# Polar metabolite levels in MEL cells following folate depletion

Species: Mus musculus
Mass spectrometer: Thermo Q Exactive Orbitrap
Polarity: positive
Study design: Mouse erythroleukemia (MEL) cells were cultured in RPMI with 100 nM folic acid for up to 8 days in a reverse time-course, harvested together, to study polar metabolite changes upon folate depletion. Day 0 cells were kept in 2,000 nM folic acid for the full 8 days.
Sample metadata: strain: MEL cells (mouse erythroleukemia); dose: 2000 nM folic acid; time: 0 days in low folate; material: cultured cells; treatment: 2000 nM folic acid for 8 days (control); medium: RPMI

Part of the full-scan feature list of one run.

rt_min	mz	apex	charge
7.26	260.196	1.2e5	-
7.26	334.160	9.0e4	-
7.26	276.180	8.9e4	-
7.26	332.279	8.1e4	-
7.26	252.144	7.8e4	-
7.26	316.175	7.4e4	-
7.26	429.198	7.4e4	-
7.26	121.040	7.3e4	-
7.26	358.222	6.7e4	-
7.26	407.203	6.5e4	-
7.26	372.066	6.2e4	-
7.26	420.124	6.1e4	-
7.28	467.187	1.9e5	-
7.28	311.087	1.6e5	-
7.30	244.094	5.2e5	-
7.30	141.138	3.7e5	-
7.30	148.097	2.3e5	-
7.30	209.077	2.2e5	-
7.30	338.163	1.4e5	-
7.30	269.211	1.2e5	-
7.30	342.227	9.5e4	-
7.30	267.120	9.4e4	-
7.30	442.243	9.1e4	-
7.30	295.154	8.2e4	-
7.30	336.325	8.2e4	-
7.30	253.103	7.5e4	-
7.30	284.205	7.0e4	-
7.30	280.161	6.5e4	-
7.30	388.254	6.4e4	-
7.30	320.206	6.1e4	-
7.32	284.098	1.1e5	-
7.34	158.045	4.8e5	-
7.34	310.176	1.4e5	-
7.34	290.268	9.5e4	-
7.34	340.259	9.3e4	-
7.34	371.326	9.2e4	-
7.34	448.992	8.2e4	-
7.34	354.285	7.4e4	-
7.34	359.181	7.1e4	-
7.34	274.164	6.8e4	-
